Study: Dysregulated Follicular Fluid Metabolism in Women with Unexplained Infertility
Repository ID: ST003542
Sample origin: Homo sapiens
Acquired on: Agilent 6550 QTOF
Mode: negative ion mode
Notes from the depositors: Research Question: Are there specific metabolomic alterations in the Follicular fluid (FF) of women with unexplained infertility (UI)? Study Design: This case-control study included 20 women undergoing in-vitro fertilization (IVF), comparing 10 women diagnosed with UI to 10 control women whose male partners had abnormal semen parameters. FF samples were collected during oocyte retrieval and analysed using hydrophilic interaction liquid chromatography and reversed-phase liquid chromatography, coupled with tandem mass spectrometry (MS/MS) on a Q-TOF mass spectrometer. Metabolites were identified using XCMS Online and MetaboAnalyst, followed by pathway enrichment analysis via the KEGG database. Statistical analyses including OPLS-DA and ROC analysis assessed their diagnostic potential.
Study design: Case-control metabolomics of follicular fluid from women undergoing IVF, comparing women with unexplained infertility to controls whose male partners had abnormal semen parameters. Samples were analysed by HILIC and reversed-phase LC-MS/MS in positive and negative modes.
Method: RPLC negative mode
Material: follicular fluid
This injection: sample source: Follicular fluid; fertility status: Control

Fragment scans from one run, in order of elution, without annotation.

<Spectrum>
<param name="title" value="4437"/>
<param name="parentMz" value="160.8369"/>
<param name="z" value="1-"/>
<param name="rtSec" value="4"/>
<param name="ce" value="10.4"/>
<mzs>120.920 135.007 144.875 160.837</mzs>
<intensities>345 100 161 1000</intensities>
</Spectrum>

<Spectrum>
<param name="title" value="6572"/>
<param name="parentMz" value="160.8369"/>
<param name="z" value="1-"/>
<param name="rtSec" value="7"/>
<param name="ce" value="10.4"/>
<mzs>116.925 118.017 118.033 127.867 160.834</mzs>
<intensities>126 483 251 862 1000</intensities>
</Spectrum>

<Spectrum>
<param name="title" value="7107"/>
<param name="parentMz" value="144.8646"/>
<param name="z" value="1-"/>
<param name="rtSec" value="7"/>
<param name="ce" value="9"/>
<mzs>118.982 144.864</mzs>
<intensities>74 1000</intensities>
</Spectrum>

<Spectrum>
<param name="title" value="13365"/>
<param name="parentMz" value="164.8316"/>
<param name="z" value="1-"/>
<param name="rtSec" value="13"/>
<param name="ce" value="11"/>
<mzs>116.976 120.928 122.918 124.013 134.002 135.891 146.902 148.883 164.831</mzs>
<intensities>103 82 107 148 287 327 124 158 1000</intensities>
</Spectrum>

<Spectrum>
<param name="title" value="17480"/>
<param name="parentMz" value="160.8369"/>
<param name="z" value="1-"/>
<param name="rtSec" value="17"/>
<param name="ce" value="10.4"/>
<mzs>118.011 127.871 160.837</mzs>
<intensities>74 210 1000</intensities>
</Spectrum>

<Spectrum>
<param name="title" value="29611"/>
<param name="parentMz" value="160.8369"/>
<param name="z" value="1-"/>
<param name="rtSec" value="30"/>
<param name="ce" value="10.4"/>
<mzs>116.902 118.015 160.839</mzs>
<intensities>171 366 1000</intensities>
</Spectrum>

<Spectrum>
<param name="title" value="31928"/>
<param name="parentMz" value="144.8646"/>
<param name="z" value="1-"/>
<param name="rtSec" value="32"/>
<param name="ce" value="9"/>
<mzs>100.955 100.978 144.865</mzs>
<intensities>394 426 1000</intensities>
</Spectrum>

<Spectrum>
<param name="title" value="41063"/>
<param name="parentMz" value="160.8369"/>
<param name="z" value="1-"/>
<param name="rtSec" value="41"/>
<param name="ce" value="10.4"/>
<mzs>114.990 117.910 118.027 118.990 129.862 129.939 149.057 160.838</mzs>
<intensities>105 87 310 152 301 73 56 1000</intensities>
</Spectrum>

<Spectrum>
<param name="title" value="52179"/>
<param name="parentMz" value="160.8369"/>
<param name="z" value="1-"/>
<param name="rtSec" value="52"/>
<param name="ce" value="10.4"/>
<mzs>116.914 129.866 141.994 160.836</mzs>
<intensities>109 153 292 1000</intensities>
</Spectrum>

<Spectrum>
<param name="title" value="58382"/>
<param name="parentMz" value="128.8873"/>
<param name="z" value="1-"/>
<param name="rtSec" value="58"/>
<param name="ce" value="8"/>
<mzs>128.794 128.888 129.268 129.387</mzs>
<intensities>37 1000 24 44</intensities>
</Spectrum>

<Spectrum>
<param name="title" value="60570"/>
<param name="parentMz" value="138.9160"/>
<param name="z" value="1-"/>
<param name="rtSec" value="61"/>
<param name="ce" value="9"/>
<mzs>135.234</mzs>
<intensities>1000</intensities>
</Spectrum>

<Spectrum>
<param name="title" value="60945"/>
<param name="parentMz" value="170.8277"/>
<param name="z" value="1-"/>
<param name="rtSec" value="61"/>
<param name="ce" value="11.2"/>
<mzs>111.074 112.977 113.009 126.880 126.931 134.845 134.862 134.907 136.860 136.899 136.920 138.866 146.005 152.892 154.909 170.829</mzs>
<intensities>90 144 177 55 73 74 139 164 76 98 118 21 222 47 62 1000</intensities>
</Spectrum>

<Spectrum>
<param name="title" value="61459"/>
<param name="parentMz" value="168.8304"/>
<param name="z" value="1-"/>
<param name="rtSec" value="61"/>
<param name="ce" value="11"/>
<mzs>112.968 112.984 126.868 132.855 132.944 134.842 134.860 134.911 135.911 136.863 150.870 152.922 168.830</mzs>
<intensities>102 118 111 73 14 55 214 392 54 49 103 52 1000</intensities>
</Spectrum>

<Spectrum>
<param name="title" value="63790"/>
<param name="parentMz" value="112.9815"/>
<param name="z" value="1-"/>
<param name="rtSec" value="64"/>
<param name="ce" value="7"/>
<mzs>112.983</mzs>
<intensities>1000</intensities>
</Spectrum>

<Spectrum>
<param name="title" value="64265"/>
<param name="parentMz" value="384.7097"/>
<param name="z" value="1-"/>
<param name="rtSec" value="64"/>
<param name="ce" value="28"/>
<mzs>110.979 112.983 116.903 126.935 144.860 150.857 150.881 152.875 154.878 154.969 155.972 204.945 208.886 210.836 212.830 214.832 268.790 272.790</mzs>
<intensities>107 573 48 47 33 171 412 579 70 1000 109 33 44 165 67 41 43 66</intensities>
</Spectrum>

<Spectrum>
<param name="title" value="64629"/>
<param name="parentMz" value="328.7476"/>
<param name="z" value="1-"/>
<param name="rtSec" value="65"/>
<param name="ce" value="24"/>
<mzs>112.979 120.061 121.994 130.992 137.095 144.041 150.883 152.879 154.878 162.045 173.074 174.077 208.841 210.837 212.832 295.123 295.153 314.909</mzs>
<intensities>191 99 83 91 148 61 189 1000 342 165 48 192 36 47 38 143 68 112</intensities>
</Spectrum>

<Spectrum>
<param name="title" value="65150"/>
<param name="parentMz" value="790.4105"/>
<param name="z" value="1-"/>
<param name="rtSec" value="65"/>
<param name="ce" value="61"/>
<mzs>112.981 150.881 152.879 154.970 170.913 170.938 172.936 208.838 210.836 212.835 266.796 268.793 270.767 270.791 324.755 326.731 326.755 328.751</mzs>
<intensities>101 780 489 76 48 97 37 532 427 85 918 1000 120 326 93 84 113 65</intensities>
</Spectrum>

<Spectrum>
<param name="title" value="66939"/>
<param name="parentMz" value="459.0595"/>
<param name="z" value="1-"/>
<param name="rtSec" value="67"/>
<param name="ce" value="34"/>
<mzs>112.982 113.985</mzs>
<intensities>1000 22</intensities>
</Spectrum>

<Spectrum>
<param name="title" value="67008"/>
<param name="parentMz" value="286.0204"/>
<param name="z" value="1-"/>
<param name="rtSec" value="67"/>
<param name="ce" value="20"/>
<mzs>112.981 113.968 113.985</mzs>
<intensities>1000 38 26</intensities>
</Spectrum>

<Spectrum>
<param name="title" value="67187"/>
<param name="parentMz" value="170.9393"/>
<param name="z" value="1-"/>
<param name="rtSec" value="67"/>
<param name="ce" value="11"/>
<mzs>112.974 126.947 128.949</mzs>
<intensities>1000 345 378</intensities>
</Spectrum>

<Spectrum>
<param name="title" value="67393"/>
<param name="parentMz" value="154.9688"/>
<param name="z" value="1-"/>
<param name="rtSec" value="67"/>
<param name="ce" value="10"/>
<mzs>103.536 112.976 115.027</mzs>
<intensities>421 1000 162</intensities>
</Spectrum>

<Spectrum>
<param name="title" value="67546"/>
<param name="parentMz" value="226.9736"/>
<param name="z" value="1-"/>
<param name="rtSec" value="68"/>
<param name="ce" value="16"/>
<mzs>112.982 121.069 126.931 126.951 131.974 132.988 149.079 170.917 172.960 194.894 194.922 210.950</mzs>
<intensities>1000 34 142 94 35 27 21 111 43 26 41 34</intensities>
</Spectrum>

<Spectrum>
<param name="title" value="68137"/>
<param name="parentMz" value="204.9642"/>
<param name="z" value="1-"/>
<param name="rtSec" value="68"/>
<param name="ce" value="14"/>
<mzs>112.909 112.961 112.982 114.915 125.019 178.972</mzs>
<intensities>68 206 1000 64 162 125</intensities>
</Spectrum>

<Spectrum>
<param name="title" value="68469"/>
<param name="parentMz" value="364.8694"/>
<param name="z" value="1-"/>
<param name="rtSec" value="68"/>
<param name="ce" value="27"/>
<mzs>102.956 110.979 112.979 117.012 119.945 126.950 128.947 131.949 134.914 154.966 170.930 172.919 172.938 172.969 174.979 192.082 204.958 247.052</mzs>
<intensities>46 96 1000 34 39 328 60 36 48 495 126 39 67 52 61 38 60 37</intensities>
</Spectrum>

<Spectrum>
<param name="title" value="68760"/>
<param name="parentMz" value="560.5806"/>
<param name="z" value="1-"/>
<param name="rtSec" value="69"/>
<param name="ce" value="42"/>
<mzs>112.980 126.951 150.870 150.884 152.857 152.880 154.866 154.952 154.967 155.972 170.939 172.919 172.936 187.005 189.947 210.840 212.836 268.768</mzs>
<intensities>1000 266 189 334 208 931 315 191 712 144 581 292 315 169 215 221 194 145</intensities>
</Spectrum>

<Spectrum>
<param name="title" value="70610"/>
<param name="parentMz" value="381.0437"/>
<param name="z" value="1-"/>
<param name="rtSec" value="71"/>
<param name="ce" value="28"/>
<mzs>112.981 113.982 154.967</mzs>
<intensities>1000 29 62</intensities>
</Spectrum>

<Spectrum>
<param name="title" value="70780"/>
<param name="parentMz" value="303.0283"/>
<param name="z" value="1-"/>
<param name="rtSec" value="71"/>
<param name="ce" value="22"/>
<mzs>112.981 113.972 113.985</mzs>
<intensities>1000 20 38</intensities>
</Spectrum>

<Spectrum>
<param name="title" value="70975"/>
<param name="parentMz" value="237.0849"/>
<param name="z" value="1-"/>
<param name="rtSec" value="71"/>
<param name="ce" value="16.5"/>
<mzs>102.954 103.029 106.967 106.978 108.110 112.983 119.047 120.901 123.990 126.951 136.004 193.040 193.061 194.048 207.074 209.076 235.069 237.085</mzs>
<intensities>19 15 41 58 10 12 13 22 11 32 9 8 11 19 15 8 29 1000</intensities>
</Spectrum>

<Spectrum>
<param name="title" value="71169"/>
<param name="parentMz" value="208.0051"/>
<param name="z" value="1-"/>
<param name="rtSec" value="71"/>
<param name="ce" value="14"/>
<mzs>112.981 150.875 151.016</mzs>
<intensities>1000 99 170</intensities>
</Spectrum>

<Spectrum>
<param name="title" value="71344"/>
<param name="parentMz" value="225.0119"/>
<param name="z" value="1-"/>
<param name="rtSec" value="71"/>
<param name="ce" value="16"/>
<mzs>112.982 113.050 126.952 129.976 129.986 130.999 131.978 131.987 134.943 136.025 147.072 149.084</mzs>
<intensities>1000 46 74 109 77 116 72 53 28 23 69 29</intensities>
</Spectrum>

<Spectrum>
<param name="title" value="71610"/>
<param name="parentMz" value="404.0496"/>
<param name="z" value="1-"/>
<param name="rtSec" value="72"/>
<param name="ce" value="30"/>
<mzs>112.981 113.985 129.045 130.045 170.937 172.935 173.931</mzs>
<intensities>1000 62 29 22 49 38 25</intensities>
</Spectrum>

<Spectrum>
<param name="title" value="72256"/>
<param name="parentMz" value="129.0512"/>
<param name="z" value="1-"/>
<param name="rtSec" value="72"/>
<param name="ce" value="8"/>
<mzs>128.966 129.030 129.050 129.063</mzs>
<intensities>414 448 1000 789</intensities>
</Spectrum>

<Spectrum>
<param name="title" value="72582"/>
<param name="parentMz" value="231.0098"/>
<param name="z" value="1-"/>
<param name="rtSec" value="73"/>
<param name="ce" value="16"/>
<mzs>103.052 104.057 112.983 116.985 126.931 131.060 138.920 149.081 149.097 150.098 151.063 151.102 153.047 164.066 170.940 176.896 186.988 187.989</mzs>
<intensities>646 624 985 696 893 808 662 326 749 626 754 332 399 1000 467 365 638 601</intensities>
</Spectrum>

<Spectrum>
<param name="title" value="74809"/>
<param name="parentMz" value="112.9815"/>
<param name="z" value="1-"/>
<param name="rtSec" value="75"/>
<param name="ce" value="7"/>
<mzs>112.961 112.982</mzs>
<intensities>504 1000</intensities>
</Spectrum>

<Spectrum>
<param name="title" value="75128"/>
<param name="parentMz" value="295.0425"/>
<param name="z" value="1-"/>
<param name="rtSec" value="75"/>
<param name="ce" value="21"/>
<mzs>112.983 126.939 128.032 130.988 149.093 176.896 192.065 237.084 238.086 239.084 263.979</mzs>
<intensities>25 29 28 21 21 24 23 1000 117 76 20</intensities>
</Spectrum>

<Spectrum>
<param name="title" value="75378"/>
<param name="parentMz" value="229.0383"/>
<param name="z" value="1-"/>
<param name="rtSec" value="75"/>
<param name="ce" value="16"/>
<mzs>112.964 112.983 135.064 140.995 149.091 150.096 170.936</mzs>
<intensities>24 27 27 28 1000 170 23</intensities>
</Spectrum>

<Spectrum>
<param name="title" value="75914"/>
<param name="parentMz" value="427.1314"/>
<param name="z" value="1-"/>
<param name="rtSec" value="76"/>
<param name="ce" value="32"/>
<mzs>112.982 128.948 129.051 130.084 237.084 238.058 238.087 239.080</mzs>
<intensities>58 22 20 24 1000 45 118 38</intensities>
</Spectrum>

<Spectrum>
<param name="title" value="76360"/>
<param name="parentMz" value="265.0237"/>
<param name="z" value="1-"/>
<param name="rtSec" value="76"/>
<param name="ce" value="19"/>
<mzs>112.983 115.036 126.951 129.051 130.055 130.085 131.032 135.011 135.031 150.883 152.879 170.944 171.036 172.044 172.990 197.044 208.048 209.068</mzs>
<intensities>613 104 102 1000 87 78 65 72 78 110 66 113 449 75 61 52 164 59</intensities>
</Spectrum>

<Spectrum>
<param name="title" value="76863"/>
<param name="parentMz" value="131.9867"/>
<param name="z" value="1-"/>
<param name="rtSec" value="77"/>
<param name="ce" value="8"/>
<mzs>132.058 132.110</mzs>
<intensities>1000 61</intensities>
</Spectrum>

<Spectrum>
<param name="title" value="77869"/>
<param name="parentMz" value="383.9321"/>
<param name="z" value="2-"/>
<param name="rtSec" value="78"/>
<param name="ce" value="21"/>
<mzs>112.981 113.986 114.987 129.049 150.882 152.878 154.968 155.971 164.064 170.938 172.933 204.963 210.837 248.953 268.790</mzs>
<intensities>625 35 34 21 45 95 1000 29 29 86 32 320 41 231 35</intensities>
</Spectrum>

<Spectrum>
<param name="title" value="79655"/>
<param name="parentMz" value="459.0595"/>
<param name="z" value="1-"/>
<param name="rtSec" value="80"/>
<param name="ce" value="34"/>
<mzs>112.982</mzs>
<intensities>1000</intensities>
</Spectrum>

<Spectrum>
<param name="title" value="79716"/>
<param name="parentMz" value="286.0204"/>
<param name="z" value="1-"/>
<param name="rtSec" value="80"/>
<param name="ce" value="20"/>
<mzs>112.982 149.090 150.097 165.082 170.927 269.910</mzs>
<intensities>1000 86 44 67 62 28</intensities>
</Spectrum>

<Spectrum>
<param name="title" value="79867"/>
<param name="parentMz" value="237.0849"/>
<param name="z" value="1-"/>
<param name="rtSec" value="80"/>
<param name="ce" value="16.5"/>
<mzs>104.983 106.975 152.006 166.005 167.075 178.892 179.046 193.060 194.950 195.038 198.001 207.052 207.079 208.079 209.051 220.982 222.966 237.085</mzs>
<intensities>17 40 9 12 18 10 15 32 28 23 24 17 34 22 26 6 30 1000</intensities>
</Spectrum>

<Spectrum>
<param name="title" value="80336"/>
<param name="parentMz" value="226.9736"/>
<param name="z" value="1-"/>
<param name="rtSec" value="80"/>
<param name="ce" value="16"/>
<mzs>112.982 149.092 150.091 189.965</mzs>
<intensities>90 1000 48 20</intensities>
</Spectrum>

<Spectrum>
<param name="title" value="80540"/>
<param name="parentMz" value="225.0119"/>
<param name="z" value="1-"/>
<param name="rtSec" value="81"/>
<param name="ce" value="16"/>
<mzs>112.963 112.982 126.947 128.979 129.983 130.980 131.983 134.074 147.074 148.082 149.020 149.091 166.993 167.995 170.868 180.877 208.977</mzs>
<intensities>288 861 60 36 197 73 125 37 286 42 49 1000 51 126 42 44 55</intensities>
</Spectrum>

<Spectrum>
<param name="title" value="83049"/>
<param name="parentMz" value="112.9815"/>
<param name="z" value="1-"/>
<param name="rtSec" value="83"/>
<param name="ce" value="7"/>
<mzs>112.978</mzs>
<intensities>1000</intensities>
</Spectrum>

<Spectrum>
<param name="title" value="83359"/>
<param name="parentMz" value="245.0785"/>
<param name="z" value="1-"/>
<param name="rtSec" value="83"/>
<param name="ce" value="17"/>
<mzs>107.043 110.982 112.981 116.030 116.046 116.068 117.075 142.060 154.946 154.971 165.084 166.093 186.994 187.102 188.828 190.110 203.074 204.081</mzs>
<intensities>137 167 612 468 521 243 92 120 141 676 1000 149 98 120 145 116 303 142</intensities>
</Spectrum>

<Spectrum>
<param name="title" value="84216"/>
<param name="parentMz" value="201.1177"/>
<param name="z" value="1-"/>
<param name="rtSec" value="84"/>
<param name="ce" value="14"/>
<mzs>107.995 108.009 116.034 116.983 123.042 124.044 129.042 130.082 131.085 132.083 142.062 143.066 145.058 156.056 166.804 180.986 186.051 201.115</mzs>
<intensities>36 55 93 58 309 82 38 1000 149 54 58 44 59 34 33 34 79 38</intensities>
</Spectrum>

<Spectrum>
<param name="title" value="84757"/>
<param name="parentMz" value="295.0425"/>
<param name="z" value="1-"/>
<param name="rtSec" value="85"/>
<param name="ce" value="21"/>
<mzs>106.980 118.938 133.057 147.041 149.089 164.051 164.064 176.870 176.896 178.891 192.055 236.840 236.854 237.085 238.090 239.076 239.088 260.867</mzs>
<intensities>27 32 34 28 33 36 30 39 82 62 27 43 35 1000 129 59 49 69</intensities>
</Spectrum>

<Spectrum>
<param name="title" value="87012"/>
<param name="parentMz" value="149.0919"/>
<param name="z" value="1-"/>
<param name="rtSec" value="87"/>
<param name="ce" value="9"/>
<mzs>106.991 108.012 109.028 115.918 134.054 135.004 135.032 149.093</mzs>
<intensities>58 119 292 130 49 141 69 1000</intensities>
</Spectrum>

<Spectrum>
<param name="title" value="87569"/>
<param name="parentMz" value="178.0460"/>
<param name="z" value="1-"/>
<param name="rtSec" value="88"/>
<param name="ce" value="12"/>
<mzs>118.936 122.013 122.032 133.003 134.058 135.004 135.076 136.025 136.920 137.046 138.051 140.979 141.869 142.870 143.858 161.944 163.030 164.027</mzs>
<intensities>305 486 417 316 597 635 868 646 1000 658 395 797 518 299 386 700 307 552</intensities>
</Spectrum>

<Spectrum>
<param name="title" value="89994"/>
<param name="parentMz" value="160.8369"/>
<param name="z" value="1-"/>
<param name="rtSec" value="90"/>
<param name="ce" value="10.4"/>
<mzs>103.047 116.048 116.072 118.023 119.021 133.020 133.045 134.026 143.859 147.043 148.081 149.024 149.054 160.837</mzs>
<intensities>209 134 13 68 191 94 56 112 16 107 118 39 39 1000</intensities>
</Spectrum>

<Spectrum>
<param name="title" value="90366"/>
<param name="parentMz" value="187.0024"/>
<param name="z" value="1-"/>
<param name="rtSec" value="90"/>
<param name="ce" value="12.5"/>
<mzs>106.031 107.046 108.047 109.025 116.068 116.993 117.072 122.885 125.094 126.990 128.071 129.046 130.053 136.897 142.922 145.006 170.876 186.999</mzs>
<intensities>37 1000 117 135 428 33 64 127 50 57 49 165 22 45 50 52 29 328</intensities>
</Spectrum>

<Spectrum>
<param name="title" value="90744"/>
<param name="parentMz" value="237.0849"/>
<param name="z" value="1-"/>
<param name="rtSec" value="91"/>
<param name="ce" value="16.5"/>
<mzs>104.930 104.984 110.888 110.898 112.903 112.957 122.055 130.077 138.941 161.014 166.076 175.029 178.047 179.051 194.029 196.925 221.993 237.084</mzs>
<intensities>52 83 102 128 65 52 65 88 137 133 59 71 90 114 58 62 49 1000</intensities>
</Spectrum>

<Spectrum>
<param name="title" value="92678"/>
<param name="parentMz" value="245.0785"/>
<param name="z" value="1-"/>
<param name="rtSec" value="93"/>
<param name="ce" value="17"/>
<mzs>103.920 108.020 112.979 116.032 116.046 131.067 142.063 144.040 150.062 164.050 164.081 165.086 166.093 172.876 180.902 185.046 187.106 203.080</mzs>
<intensities>74 123 107 378 403 78 69 69 82 79 112 1000 393 97 70 88 104 261</intensities>
</Spectrum>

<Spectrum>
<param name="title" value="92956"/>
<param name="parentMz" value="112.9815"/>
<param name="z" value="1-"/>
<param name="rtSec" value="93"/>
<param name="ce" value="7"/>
<mzs>110.352 112.982</mzs>
<intensities>132 1000</intensities>
</Spectrum>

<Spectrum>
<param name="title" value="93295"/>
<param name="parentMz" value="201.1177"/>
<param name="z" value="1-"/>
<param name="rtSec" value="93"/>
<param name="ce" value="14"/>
<mzs>108.004 116.047 116.923 123.041 130.083 131.065 131.088 132.078 142.052 142.077 144.855 145.056 158.115 164.831 165.827 166.827 183.858 201.119</mzs>
<intensities>54 119 23 358 1000 39 178 56 32 37 59 51 33 518 22 153 35 48</intensities>
</Spectrum>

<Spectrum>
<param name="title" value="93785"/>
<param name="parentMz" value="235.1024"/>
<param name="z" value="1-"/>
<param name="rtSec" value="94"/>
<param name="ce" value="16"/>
<mzs>103.031 103.052 106.973 130.085 132.077 134.052 147.041 148.019 148.044 159.033 164.064 165.071 176.872 176.894 178.041 178.893 179.051 214.990</mzs>
<intensities>68 314 90 184 104 151 692 90 115 70 1000 77 77 166 73 261 93 68</intensities>
</Spectrum>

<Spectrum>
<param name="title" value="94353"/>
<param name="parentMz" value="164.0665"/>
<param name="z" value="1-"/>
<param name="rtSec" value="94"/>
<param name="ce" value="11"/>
<mzs>103.047 104.040 106.040 117.030 120.029 120.044 120.934 124.010 126.986 135.910 136.891 146.038 147.035 148.043 149.050 151.976 164.066</mzs>
<intensities>516 88 124 69 163 70 1000 719 88 488 102 204 466 67 347 73 259</intensities>
</Spectrum>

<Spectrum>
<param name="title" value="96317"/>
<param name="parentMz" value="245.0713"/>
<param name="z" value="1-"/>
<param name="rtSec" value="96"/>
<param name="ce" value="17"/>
<mzs>108.019 110.983 114.037 114.052 116.043 130.062 142.061 159.086 164.077 165.087 166.032 166.090 170.881 173.998 174.051 185.088 203.078 204.082</mzs>
<intensities>88 56 74 171 210 50 48 144 81 1000 46 118 44 52 67 93 284 47</intensities>
</Spectrum>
